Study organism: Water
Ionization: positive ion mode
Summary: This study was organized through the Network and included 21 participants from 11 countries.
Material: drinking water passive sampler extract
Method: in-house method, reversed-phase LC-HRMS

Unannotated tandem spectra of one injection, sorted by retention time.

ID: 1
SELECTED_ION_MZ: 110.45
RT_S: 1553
m/z, norm. int.
55.933, 47
56.940, 7
57.934, 100
58.064, 56
59.073, 21
59.929, 32
62.928, 32
64.925, 7
71.928, 59
72.937, 54
77.037, 8
80.048, 7
80.050, 6
81.935, 35
89.936, 9
89.940, 11
91.052, 6
98.958, 8
//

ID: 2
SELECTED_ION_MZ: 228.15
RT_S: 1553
m/z, norm. int.
55.053, 62
67.053, 52
77.037, 68
79.054, 64
81.069, 71
91.052, 63
93.067, 59
93.070, 53
95.084, 54
105.068, 100
107.085, 58
119.082, 83
129.068, 61
131.082, 53
133.099, 60
143.082, 51
143.085, 49
157.099, 51
//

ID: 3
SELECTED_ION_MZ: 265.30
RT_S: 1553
m/z, norm. int.
57.068, 62
67.054, 68
81.069, 100
95.083, 76
95.085, 84
105.068, 86
107.083, 62
119.084, 76
131.082, 63
133.099, 62
143.080, 59
145.099, 70
157.097, 63
157.104, 56
159.117, 62
169.097, 59
256.294, 82
256.299, 86
//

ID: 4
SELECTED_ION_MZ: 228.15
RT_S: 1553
m/z, norm. int.
55.053, 96
67.054, 67
77.038, 71
79.054, 54
81.067, 71
91.051, 54
91.054, 70
93.067, 78
95.084, 76
105.068, 97
107.083, 55
119.084, 100
119.087, 54
121.101, 62
129.067, 65
131.081, 62
131.086, 64
133.098, 63
//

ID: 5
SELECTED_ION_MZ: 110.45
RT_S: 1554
m/z, norm. int.
55.934, 42
56.941, 6
57.934, 100
58.064, 54
59.072, 17
59.929, 33
62.928, 26
64.926, 7
71.929, 53
72.936, 53
77.037, 8
79.051, 6
80.049, 7
81.937, 23
89.937, 9
91.051, 7
91.054, 6
98.959, 7
//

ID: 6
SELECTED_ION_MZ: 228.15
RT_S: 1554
m/z, norm. int.
55.054, 88
67.053, 71
69.068, 54
77.036, 60
77.038, 55
79.053, 62
81.069, 63
91.054, 94
93.069, 85
95.084, 78
105.068, 99
107.085, 70
109.099, 60
119.084, 100
121.099, 66
131.084, 55
133.099, 65
157.099, 53
//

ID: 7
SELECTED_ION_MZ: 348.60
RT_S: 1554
m/z, norm. int.
83.084, 33
95.084, 35
98.985, 39
105.071, 34
119.084, 52
135.079, 42
143.084, 33
159.110, 37
161.094, 32
195.117, 43
201.124, 32
207.115, 49
217.115, 32
327.072, 35
327.080, 34
328.351, 86
328.356, 100
339.189, 49
//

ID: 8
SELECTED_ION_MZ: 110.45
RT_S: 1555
m/z, norm. int.
55.934, 49
56.942, 6
57.934, 100
58.064, 63
59.072, 20
59.929, 31
62.928, 27
64.926, 7
71.929, 66
72.936, 62
77.036, 8
77.040, 7
79.051, 7
80.047, 8
81.936, 26
89.939, 11
91.055, 6
98.961, 7
//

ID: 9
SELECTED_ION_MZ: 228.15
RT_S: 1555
m/z, norm. int.
55.051, 72
55.053, 94
67.054, 49
69.069, 48
77.038, 75
81.069, 57
91.052, 75
93.069, 65
95.084, 66
105.069, 100
107.085, 55
109.098, 51
119.084, 92
129.067, 65
131.082, 60
143.085, 58
145.099, 54
157.097, 52
//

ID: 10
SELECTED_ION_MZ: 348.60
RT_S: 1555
m/z, norm. int.
69.068, 36
81.070, 37
95.084, 47
98.982, 59
105.068, 35
107.082, 50
109.098, 37
119.081, 42
119.085, 57
121.099, 49
121.104, 36
133.099, 53
145.104, 44
159.111, 46
171.115, 46
213.124, 39
328.356, 100
329.356, 45
//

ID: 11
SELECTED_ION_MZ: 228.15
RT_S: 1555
m/z, norm. int.
55.053, 71
55.055, 68
67.053, 79
77.038, 73
79.051, 53
81.069, 52
91.052, 86
93.067, 70
95.084, 65
105.068, 93
107.083, 62
119.082, 100
121.099, 55
131.082, 61
133.098, 64
133.101, 51
143.082, 58
157.099, 53
//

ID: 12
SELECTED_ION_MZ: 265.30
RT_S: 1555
m/z, norm. int.
55.052, 59
57.069, 53
67.054, 53
67.056, 44
81.069, 64
95.083, 70
105.066, 63
107.085, 60
119.079, 45
119.084, 60
143.082, 42
145.096, 47
145.101, 100
159.113, 52
159.118, 44
169.095, 44
171.117, 54
256.297, 69
//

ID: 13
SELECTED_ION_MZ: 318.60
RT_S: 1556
m/z, norm. int.
60.079, 46
98.982, 50
105.068, 100
107.083, 56
119.081, 47
119.084, 44
135.115, 43
145.097, 78
157.101, 54
159.110, 52
159.115, 66
163.110, 50
171.113, 41
187.106, 44
197.128, 48
312.356, 50
315.193, 71
315.198, 43
//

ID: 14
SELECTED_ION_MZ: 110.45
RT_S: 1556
m/z, norm. int.
55.934, 44
57.934, 100
58.064, 51
59.072, 18
59.930, 39
62.928, 25
64.925, 7
71.928, 58
72.936, 64
77.037, 9
80.048, 8
80.972, 6
81.937, 26
89.937, 13
89.940, 9
91.052, 6
98.960, 8
98.963, 6
//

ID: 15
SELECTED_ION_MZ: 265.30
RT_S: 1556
m/z, norm. int.
55.052, 64
55.054, 80
67.053, 100
69.067, 65
81.069, 68
81.071, 57
91.051, 51
95.085, 92
105.069, 59
107.085, 74
109.099, 55
119.084, 64
133.101, 65
145.099, 94
145.102, 56
155.080, 50
157.099, 69
256.299, 81
//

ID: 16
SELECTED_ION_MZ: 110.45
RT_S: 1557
m/z, norm. int.
55.934, 46
56.941, 6
57.934, 100
58.064, 53
59.071, 14
59.073, 19
59.930, 35
62.929, 28
64.926, 7
71.928, 67
72.937, 68
77.037, 12
79.051, 6
80.048, 6
81.937, 23
89.940, 13
91.054, 7
98.960, 8
//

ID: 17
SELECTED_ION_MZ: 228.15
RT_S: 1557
m/z, norm. int.
55.053, 87
67.053, 70
77.037, 78
77.040, 67
79.052, 70
81.069, 78
91.051, 58
91.054, 100
93.069, 89
95.084, 98
95.087, 60
105.066, 92
105.069, 88
107.085, 68
119.084, 87
129.068, 67
145.097, 58
157.101, 59
//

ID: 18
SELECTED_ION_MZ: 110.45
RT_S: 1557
m/z, norm. int.
55.934, 45
57.934, 100
58.064, 58
59.073, 17
59.928, 33
62.928, 29
64.926, 8
67.933, 6
67.935, 6
71.928, 66
72.936, 64
77.037, 9
80.048, 7
81.937, 27
89.937, 13
89.940, 11
91.054, 6
98.960, 8
//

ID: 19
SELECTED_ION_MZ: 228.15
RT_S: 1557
m/z, norm. int.
55.052, 99
57.069, 57
67.053, 72
69.069, 58
77.037, 68
79.052, 60
81.067, 63
91.054, 81
93.069, 76
95.084, 93
105.068, 100
107.083, 79
109.099, 71
119.084, 99
121.096, 48
121.099, 49
133.099, 51
157.099, 49
//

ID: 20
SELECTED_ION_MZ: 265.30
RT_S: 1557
m/z, norm. int.
55.053, 69
57.069, 53
67.053, 74
69.068, 83
69.070, 86
81.067, 57
81.071, 62
91.052, 63
95.083, 80
105.066, 56
107.083, 50
109.099, 63
119.081, 58
119.084, 71
121.099, 62
157.097, 56
256.296, 100
256.301, 73
//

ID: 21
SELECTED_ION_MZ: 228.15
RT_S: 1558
m/z, norm. int.
55.053, 91
57.068, 70
67.051, 70
77.036, 72
77.040, 62
81.067, 74
91.051, 66
91.054, 87
93.069, 88
95.081, 73
95.084, 87
105.068, 100
107.082, 74
107.085, 89
109.100, 59
119.082, 81
121.101, 70
129.065, 59
//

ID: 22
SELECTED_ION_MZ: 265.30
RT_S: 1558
m/z, norm. int.
55.053, 74
67.051, 55
67.054, 59
69.070, 100
81.066, 69
81.069, 62
95.085, 94
105.068, 79
109.099, 63
109.102, 51
119.082, 71
121.098, 53
133.099, 53
143.082, 63
143.085, 70
157.099, 66
256.299, 80
256.303, 65
//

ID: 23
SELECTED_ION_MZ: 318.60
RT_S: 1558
m/z, norm. int.
57.069, 95
60.080, 73
98.981, 100
98.984, 72
105.068, 72
109.099, 68
119.084, 90
133.099, 71
135.078, 75
145.099, 72
157.097, 92
161.092, 80
171.115, 83
183.115, 81
195.113, 68
199.108, 77
227.102, 90
312.363, 78
//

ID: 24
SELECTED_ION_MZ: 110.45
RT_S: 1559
m/z, norm. int.
55.934, 49
57.934, 100
58.064, 56
59.072, 25
59.928, 37
62.928, 29
64.926, 8
65.038, 6
67.934, 8
71.928, 66
72.936, 72
77.036, 10
77.038, 8
81.935, 30
89.937, 10
91.052, 9
98.960, 9
103.955, 6
//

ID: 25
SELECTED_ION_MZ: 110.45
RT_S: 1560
m/z, norm. int.
55.933, 46
56.940, 7
57.934, 100
58.064, 51
59.073, 16
59.928, 33
62.928, 28
64.927, 8
67.934, 7
71.928, 64
72.936, 55
77.037, 13
81.937, 26
89.937, 9
91.052, 9
91.055, 7
98.960, 6
98.961, 6
//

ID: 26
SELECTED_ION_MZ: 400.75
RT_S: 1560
m/z, norm. int.
109.099, 27
121.101, 31
145.099, 24
147.115, 21
157.101, 22
159.079, 21
159.113, 36
171.111, 22
173.094, 22
191.109, 24
282.266, 23
282.271, 68
282.276, 100
283.281, 21
383.223, 27
383.250, 25
395.212, 25
399.211, 23
//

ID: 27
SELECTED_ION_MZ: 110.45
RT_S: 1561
m/z, norm. int.
55.933, 38
55.938, 6
57.934, 100
58.064, 47
59.072, 14
59.930, 30
62.928, 28
64.926, 6
65.035, 5
67.934, 6
71.928, 52
72.936, 46
77.037, 10
81.935, 24
89.938, 10
91.052, 7
91.055, 7
98.960, 6
//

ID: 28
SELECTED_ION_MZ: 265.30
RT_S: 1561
m/z, norm. int.
55.052, 51
67.053, 48
69.068, 48
81.066, 60
81.070, 81
83.084, 48
95.085, 100
105.068, 66
107.082, 52
109.096, 49
119.085, 80
121.098, 51
131.084, 48
133.098, 70
145.099, 54
155.084, 55
157.099, 74
256.299, 75
//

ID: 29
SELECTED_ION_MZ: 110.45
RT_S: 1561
m/z, norm. int.
55.933, 44
56.940, 6
57.934, 100
58.064, 47
59.071, 16
59.930, 29
62.928, 31
64.927, 8
71.928, 57
72.936, 60
77.037, 13
77.040, 9
79.054, 6
81.935, 21
89.938, 10
91.052, 9
91.055, 6
98.960, 7
//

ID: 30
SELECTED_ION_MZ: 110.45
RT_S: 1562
m/z, norm. int.
55.934, 43
56.941, 8
57.934, 100
58.064, 48
59.072, 18
59.929, 30
62.928, 26
64.926, 7
67.933, 6
71.927, 53
72.936, 63
77.037, 10
79.054, 6
80.048, 7
81.937, 25
89.938, 10
91.054, 8
98.959, 6
//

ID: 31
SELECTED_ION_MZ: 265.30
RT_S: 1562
m/z, norm. int.
55.053, 52
57.068, 52
67.051, 71
69.068, 100
81.067, 100
95.080, 85
95.084, 95
105.066, 57
107.083, 69
109.098, 62
121.099, 47
131.082, 60
133.098, 46
143.080, 49
143.084, 58
157.099, 61
159.113, 63
256.297, 100
//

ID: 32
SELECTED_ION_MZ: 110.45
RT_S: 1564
m/z, norm. int.
55.934, 43
56.941, 7
57.935, 100
58.064, 49
59.072, 23
59.930, 40
62.928, 33
64.926, 8
67.933, 7
71.928, 75
72.936, 67
77.037, 10
80.048, 7
81.937, 28
89.938, 10
91.054, 9
98.958, 7
98.961, 7
//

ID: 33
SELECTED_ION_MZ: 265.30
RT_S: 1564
m/z, norm. int.
55.053, 79
67.054, 59
81.070, 64
95.084, 61
105.068, 65
109.099, 57
109.102, 56
119.081, 66
119.084, 71
121.099, 72
143.085, 68
145.099, 66
147.113, 57
157.097, 100
159.115, 61
171.115, 58
256.296, 56
256.303, 77
//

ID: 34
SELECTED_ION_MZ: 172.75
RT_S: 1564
m/z, norm. int.
55.053, 60
55.055, 54
57.068, 53
62.927, 71
64.926, 57
71.928, 75
72.936, 81
77.037, 64
89.938, 65
91.054, 100
105.066, 94
105.069, 88
107.047, 45
115.051, 57
119.082, 80
128.060, 53
129.068, 45
135.042, 86
//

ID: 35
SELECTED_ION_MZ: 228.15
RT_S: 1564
m/z, norm. int.
55.053, 96
67.051, 58
69.069, 58
77.037, 74
79.054, 72
91.051, 56
91.054, 100
93.069, 96
95.083, 83
105.068, 89
107.083, 87
119.084, 88
119.087, 82
121.097, 57
129.070, 57
133.099, 60
143.083, 56
145.097, 71
//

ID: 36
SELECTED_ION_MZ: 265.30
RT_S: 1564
m/z, norm. int.
55.052, 72
55.054, 57
57.067, 50
57.069, 63
69.069, 57
79.052, 50
81.067, 79
93.069, 48
95.083, 83
95.085, 50
105.068, 55
105.071, 69
107.083, 65
109.099, 51
119.082, 69
145.101, 77
256.294, 61
256.299, 100
//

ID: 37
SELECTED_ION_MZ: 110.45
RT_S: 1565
m/z, norm. int.
55.934, 40
57.934, 100
58.064, 57
59.072, 17
59.930, 36
62.928, 29
64.926, 7
65.038, 6
67.935, 7
71.928, 66
72.936, 63
77.036, 9
77.038, 9
79.052, 6
81.937, 21
89.938, 15
91.054, 8
98.960, 9
//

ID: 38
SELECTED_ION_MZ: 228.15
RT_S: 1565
m/z, norm. int.
55.054, 79
67.051, 74
67.054, 75
77.036, 61
77.038, 59
79.052, 64
81.068, 67
91.050, 51
91.054, 51
93.067, 67
93.070, 58
95.084, 100
105.068, 96
107.083, 53
109.099, 56
119.084, 83
119.087, 51
143.083, 67
//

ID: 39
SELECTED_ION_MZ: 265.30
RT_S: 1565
m/z, norm. int.
55.052, 64
57.068, 58
57.070, 48
67.053, 68
69.068, 66
81.067, 56
95.083, 100
95.087, 85
105.069, 62
107.083, 53
109.098, 93
119.084, 56
121.097, 54
131.084, 50
133.099, 53
143.080, 62
157.101, 48
256.296, 65
//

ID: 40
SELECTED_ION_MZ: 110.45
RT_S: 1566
m/z, norm. int.
55.934, 41
56.941, 5
57.934, 100
58.064, 46
59.072, 20
59.930, 33
62.928, 28
64.926, 7
67.933, 5
71.928, 65
72.936, 59
77.037, 10
80.048, 6
81.937, 26
83.936, 6
89.940, 13
91.054, 6
98.961, 7
//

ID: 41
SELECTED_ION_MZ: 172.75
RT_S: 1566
m/z, norm. int.
55.053, 62
57.069, 61
62.928, 80
71.928, 100
72.937, 97
77.036, 57
89.937, 76
91.051, 98
91.054, 93
105.066, 97
105.069, 98
107.048, 72
112.955, 58
115.051, 61
115.054, 68
119.084, 74
128.060, 73
135.042, 62
//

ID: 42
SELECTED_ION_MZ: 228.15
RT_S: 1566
m/z, norm. int.
55.053, 100
67.053, 67
69.069, 54
77.037, 75
79.052, 63
79.055, 54
81.069, 65
91.051, 62
91.054, 95
93.066, 57
93.069, 96
95.084, 67
105.066, 91
105.069, 83
107.082, 54
119.084, 94
133.098, 59
145.101, 69
//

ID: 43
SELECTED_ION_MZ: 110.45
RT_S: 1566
m/z, norm. int.
51.022, 6
55.934, 42
57.934, 100
58.064, 57
59.073, 17
59.930, 34
62.928, 32
64.926, 9
67.933, 6
71.928, 58
72.936, 52
77.037, 9
80.048, 6
81.935, 25
89.937, 13
91.054, 6
98.958, 7
103.953, 5
//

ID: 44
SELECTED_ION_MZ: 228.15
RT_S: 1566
m/z, norm. int.
55.054, 92
67.054, 69
69.068, 54
77.036, 54
79.052, 60
79.055, 52
81.069, 100
91.051, 84
91.054, 74
93.067, 85
95.084, 76
105.069, 98
107.085, 60
109.098, 53
119.082, 78
119.085, 82
129.066, 59
157.101, 53
//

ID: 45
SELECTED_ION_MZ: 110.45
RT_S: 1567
m/z, norm. int.
55.934, 42
57.934, 100
58.064, 56
59.072, 20
59.930, 32
62.927, 29
64.926, 9
65.037, 6
67.933, 6
71.928, 61
72.936, 54
77.037, 9
80.047, 6
81.937, 23
89.936, 8
89.940, 13
98.958, 7
98.961, 9
//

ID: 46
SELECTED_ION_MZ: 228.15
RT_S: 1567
m/z, norm. int.
55.053, 100
67.053, 81
77.037, 80
79.054, 62
81.067, 72
81.070, 70
91.051, 80
91.054, 74
93.067, 78
95.084, 98
105.068, 99
107.083, 68
109.099, 57
119.084, 96
131.084, 55
142.078, 52
145.101, 53
157.099, 53
//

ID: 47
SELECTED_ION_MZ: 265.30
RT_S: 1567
m/z, norm. int.
55.054, 70
57.070, 64
67.051, 66
69.067, 72
81.066, 65
81.070, 100
83.084, 63
95.083, 82
107.083, 66
109.099, 76
143.085, 66
145.099, 74
157.102, 64
159.115, 62
171.116, 62
256.287, 66
256.294, 82
256.301, 79
//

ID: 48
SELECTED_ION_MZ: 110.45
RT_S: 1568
m/z, norm. int.
51.023, 5
55.934, 37
57.934, 100
58.064, 43
59.073, 15
59.930, 31
62.928, 30
64.926, 6
67.933, 5
71.928, 60
72.936, 52
77.038, 9
80.048, 5
81.935, 18
83.935, 5
89.940, 9
91.052, 5
98.960, 6
//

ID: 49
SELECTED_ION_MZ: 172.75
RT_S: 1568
m/z, norm. int.
55.053, 73
57.069, 57
62.927, 66
62.929, 65
64.927, 51
71.927, 82
72.936, 74
77.037, 51
89.938, 67
91.054, 94
105.068, 100
107.047, 57
115.054, 51
117.070, 59
119.081, 56
119.084, 57
129.068, 54
135.042, 73
//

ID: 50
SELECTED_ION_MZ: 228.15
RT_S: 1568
m/z, norm. int.
55.052, 87
67.053, 66
69.067, 55
77.037, 61
79.051, 58
81.070, 66
91.052, 79
93.067, 72
95.083, 81
105.069, 100
107.082, 68
109.098, 62
109.100, 53
119.084, 91
121.099, 56
129.065, 53
145.101, 53
157.101, 56
//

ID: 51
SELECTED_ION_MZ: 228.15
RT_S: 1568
m/z, norm. int.
55.052, 74
55.054, 56
67.053, 52
77.037, 61
79.052, 50
81.066, 58
81.068, 95
91.054, 68
93.066, 54
93.069, 72
95.084, 89
105.068, 100
107.083, 56
109.099, 50
119.082, 62
129.066, 64
133.101, 52
157.101, 60
//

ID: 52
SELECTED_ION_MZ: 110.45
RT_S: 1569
m/z, norm. int.
55.934, 45
56.940, 6
57.934, 100
58.064, 49
59.073, 18
59.930, 30
62.928, 28
64.926, 8
67.934, 5
71.928, 63
72.936, 57
77.036, 9
80.047, 5
81.935, 21
89.938, 13
91.052, 9
98.958, 8
98.961, 7
//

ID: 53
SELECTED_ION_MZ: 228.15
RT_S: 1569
m/z, norm. int.
55.053, 100
57.067, 53
57.069, 52
67.053, 63
77.037, 73
79.054, 62
81.066, 54
81.070, 61
91.050, 55
91.052, 75
93.069, 64
95.084, 89
105.068, 84
107.085, 66
119.084, 93
129.068, 53
135.117, 52
143.085, 52
//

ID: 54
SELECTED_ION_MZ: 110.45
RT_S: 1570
m/z, norm. int.
55.934, 45
56.941, 8
57.934, 100
58.065, 60
59.073, 22
59.930, 43
62.928, 32
64.927, 7
71.928, 66
72.936, 56
77.037, 13
77.040, 9
80.048, 7
81.937, 25
89.937, 12
89.940, 10
91.052, 8
98.958, 7
//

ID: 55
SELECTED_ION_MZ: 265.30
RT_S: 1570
m/z, norm. int.
55.054, 78
57.069, 48
67.050, 70
67.053, 68
69.068, 72
81.068, 82
81.071, 62
95.085, 100
105.068, 86
109.099, 48
119.081, 48
119.084, 53
119.087, 74
121.101, 53
135.079, 47
157.102, 48
256.296, 59
256.301, 54
//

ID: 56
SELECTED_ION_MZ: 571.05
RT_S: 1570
m/z, norm. int.
236.144, 45
236.150, 24
516.385, 28
516.391, 25
523.267, 19
534.350, 20
534.362, 26
543.236, 22
552.344, 38
552.351, 50
552.364, 100
552.390, 42
553.348, 19
553.358, 28
553.364, 36
553.374, 19
554.359, 41
554.369, 50
//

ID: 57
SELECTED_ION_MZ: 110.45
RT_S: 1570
m/z, norm. int.
55.934, 41
56.941, 8
57.934, 100
58.064, 46
59.072, 17
59.930, 35
62.928, 26
64.926, 7
67.053, 6
71.928, 61
72.936, 55
77.037, 9
79.052, 7
80.048, 7
81.937, 22
89.938, 10
91.052, 8
98.960, 8
//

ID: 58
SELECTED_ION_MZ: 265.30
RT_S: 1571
m/z, norm. int.
67.054, 41
69.069, 55
81.067, 46
81.070, 48
91.052, 49
95.084, 100
105.068, 49
113.962, 44
117.068, 45
119.081, 47
119.084, 79
129.068, 57
133.099, 55
145.097, 52
145.101, 41
157.099, 49
159.117, 53
256.299, 51
//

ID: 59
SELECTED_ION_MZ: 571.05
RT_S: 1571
m/z, norm. int.
236.144, 31
516.378, 20
516.385, 35
517.243, 20
534.340, 19
534.346, 19
534.366, 19
551.197, 19
552.347, 38
552.354, 47
552.364, 100
552.371, 84
552.380, 32
553.354, 23
553.364, 35
553.374, 25
554.359, 37
554.365, 25
//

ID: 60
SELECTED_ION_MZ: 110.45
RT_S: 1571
m/z, norm. int.
55.053, 5
55.934, 41
56.941, 6
57.934, 100
58.064, 49
59.073, 15
59.930, 35
62.929, 22
64.926, 7
71.928, 54
72.937, 57
77.038, 10
79.052, 6
80.048, 6
81.937, 22
89.938, 10
91.052, 10
98.960, 8
//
